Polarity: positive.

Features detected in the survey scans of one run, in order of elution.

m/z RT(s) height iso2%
500.477 957 1.7e1 -
693.651 957 1.7e1 -
165.993 957 1.5e1 -
634.575 958 6.7e1 -
548.483 958 6.2e1 -
553.512 958 4.3e1 -
652.633 958 4.2e1 -
546.469 958 3.6e1 -
338.328 958 2.9e1 -
146.986 958 2.8e1 -
694.659 958 2.8e1 -
547.468 958 2.1e1 -
673.606 958 1.8e1 -
622.581 958 7.2e1 -
141.001 958 3.5e1 -
663.601 958 3.3e1 -
583.563 958 3.0e1 -
559.467 958 1.9e1 -
562.494 959 6.6e1 -
602.526 959 6.2e1 -
184.985 959 5.7e1 -
556.549 959 3.1e1 -
223.984 959 2.6e1 -
612.606 959 2.4e1 -
633.368 959 5.6e1 -
676.617 959 4.7e1 -
642.561 959 3.0e1 -
513.491 959 1.7e1 -
604.538 960 7.8e1 -
567.532 960 5.0e1 -
560.474 960 4.0e1 -
186.977 960 3.1e1 -
612.566 960 3.0e1 -
597.575 960 2.6e1 -
381.221 960 2.4e1 -
712.624 960 1.8e1 -
720.673 960 1.7e1 -
567.323 960 1.5e1 -
250.169 960 7.8e1 -
678.640 960 4.3e1 -
498.469 960 2.9e1 -
215.124 960 2.2e1 -
390.259 960 1.8e1 -
139.990 961 7.0e1 -
397.271 961 5.3e1 -
624.583 961 5.1e1 -
332.276 961 4.8e1 -
565.513 961 3.5e1 -
103.962 961 2.1e1 -
378.278 961 1.6e1 -
701.638 961 1.4e1 -
619.567 961 7.0e1 -
536.477 961 5.6e1 -
662.603 961 5.4e1 -
484.462 961 1.7e1 -
138.978 961 1.6e1 -
550.498 962 6.8e1 -
582.549 962 6.6e1 -
561.480 962 3.1e1 -
528.504 962 2.6e1 -
636.589 963 6.9e1 -
140.998 963 5.0e1 -
644.553 963 4.2e1 -
563.500 963 3.8e1 -
901.476 963 3.4e1 -
482.438 963 2.7e1 -
145.957 963 2.5e1 -
226.953 963 2.3e1 -
222.142 963 6.5e1 -
607.556 963 3.9e1 -
471.301 963 3.2e1 -
284.277 963 3.1e1 -
704.646 963 2.9e1 -
615.522 963 2.2e1 -
158.962 963 1.7e1 -
186.148 963 1.3e1 -
618.556 964 6.3e1 -
630.545 964 4.9e1 -
628.532 964 4.3e1 -
666.635 964 3.6e1 -
577.498 964 3.5e1 -
633.573 964 3.3e1 -
647.573 964 3.0e1 -
706.637 964 2.7e1 -
694.665 964 2.6e1 -
582.561 964 7.1e1 -
540.509 964 5.8e1 -
609.566 964 4.7e1 -
621.570 964 4.3e1 -
677.636 964 3.6e1 -
512.487 964 3.5e1 -
558.467 964 2.5e1 -
492.425 964 1.6e1 -
724.608 964 1.5e1 -
562.501 965 6.8e1 -
686.610 965 3.9e1 -
617.541 965 3.1e1 -
511.486 965 2.7e1 -
602.516 965 6.6e1 -
662.611 965 5.5e1 -
